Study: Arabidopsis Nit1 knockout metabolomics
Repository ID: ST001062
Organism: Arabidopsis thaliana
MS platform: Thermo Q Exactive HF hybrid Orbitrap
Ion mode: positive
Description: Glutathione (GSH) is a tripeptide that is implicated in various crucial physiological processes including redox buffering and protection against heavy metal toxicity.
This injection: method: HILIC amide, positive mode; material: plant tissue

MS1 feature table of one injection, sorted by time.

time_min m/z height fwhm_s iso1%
0.09 100.0758 9.6e6 7 -
0.16 100.0759 8.7e6 3 -
0.27 100.0758 9.8e6 3 -
0.76 100.0758 9.3e6 13 -
0.86 663.4544 1.6e7 2 47
0.86 536.1661 1.1e7 2 50
0.86 680.4811 7.9e6 2 48
0.90 364.2698 1.5e7 2 20
0.93 160.0759 1.4e7 2 9
0.95 226.1805 1.4e7 2 14
0.95 187.1266 7.6e6 2 -
0.96 237.0695 1.2e7 2 11
0.98 205.0974 1.6e7 2 11
0.99 100.0758 9.1e6 4 -
1.00 191.0817 1.9e7 2 9
1.01 207.1593 4.6e7 2 11
1.01 224.1859 1.2e7 2 11
1.03 163.1330 2.9e7 1 9
1.03 234.0983 4.6e8 2 10
1.03 228.1962 2.6e7 2 14
1.03 467.1894 1.3e7 2 25
1.05 220.0827 1.7e8 2 9
1.05 171.1493 9.9e7 2 10
1.05 259.1080 7.6e6 2 17
1.06 149.1174 2.7e7 2 8
1.07 206.0669 5.6e7 2 8
1.09 202.1262 6.0e8 2 11
1.09 251.1856 9.8e6 2 12
1.09 192.0513 2.8e8 2 8
1.09 128.0529 8.0e6 2 6
1.10 341.2803 2.0e7 2 20
1.11 114.0373 2.6e8 3 5
1.11 119.0527 2.3e7 2 6
1.11 178.0356 1.0e9 3 6
1.11 188.1105 1.5e8 2 9
1.11 355.0641 1.8e7 2 14
1.11 179.0350 1.1e7 3 17
1.13 191.1102 1.1e7 3 11
1.13 119.0527 1.1e7 2 -
1.14 100.0758 9.5e6 4 -
1.15 174.0950 8.6e7 2 8
1.17 121.0861 2.1e7 2 6
1.17 204.1445 1.8e7 2 8
1.19 160.0792 6.7e8 2 8
1.22 101.0421 4.0e7 3 5
1.22 87.0264 2.8e7 1 4
1.22 168.0455 1.6e7 3 8
1.22 184.0195 1.0e7 3 6
1.22 146.0635 2.5e9 3 6
1.22 129.0369 7.8e7 2 6
1.22 98.0602 6.1e7 3 4
1.22 163.0900 4.8e7 2 6
1.22 291.1198 1.4e7 2 14
1.23 147.0631 1.7e7 3 20
1.23 61.0109 9.0e6 2 -
1.24 100.0758 6.3e7 3 5
1.24 132.0479 6.2e7 3 5
1.24 61.0109 9.5e6 2 -
1.27 205.0975 8.0e6 2 11
1.28 244.1910 2.4e7 2 15
1.28 226.1804 1.3e7 2 13
1.29 764.5314 1.3e7 2 51
1.30 117.1023 2.4e7 2 5
1.30 114.0914 2.3e8 2 0
1.30 115.0947 1.5e7 2 3
1.30 227.1757 8.2e6 2 15
1.34 374.0641 8.3e6 2 -
1.35 336.1081 8.0e7 2 17
1.35 353.1347 3.1e7 2 17
1.36 268.0134 3.1e7 2 7
1.36 193.1260 1.4e7 2 -
1.36 170.1177 3.7e7 2 10
1.36 188.1283 1.8e7 2 10
1.36 160.0758 1.5e7 2 11
1.36 96.0445 9.2e6 1 -
1.37 265.1043 8.3e7 2 10
1.37 323.1242 4.7e7 2 15
1.37 210.0079 3.5e7 2 5
1.37 306.0976 2.5e7 2 -
1.37 294.0290 1.3e7 2 9
1.37 130.0653 1.1e7 1 8
1.37 162.0407 9.6e6 2 7
1.38 100.0758 2.4e7 2 -
1.40 195.1230 2.7e7 2 9
1.40 575.1765 2.7e7 3 31
1.41 239.1491 8.0e6 2 10
1.41 369.1184 4.5e7 2 19
1.46 151.0966 1.4e7 3 6
1.48 298.3473 9.3e6 2 20
1.52 116.0530 1.9e7 3 6
1.52 180.0513 1.5e7 3 6
1.53 123.0554 6.3e7 2 4
1.63 100.0758 9.9e6 12 -
1.66 144.9823 5.1e7 3 5
1.68 186.2218 1.2e8 3 13
1.81 100.0758 9.0e6 25 -
1.90 137.0633 7.7e6 2 6
2.01 457.1111 1.4e7 7 20
2.01 441.1370 1.2e7 7 20
2.01 144.9823 7.5e6 7 -
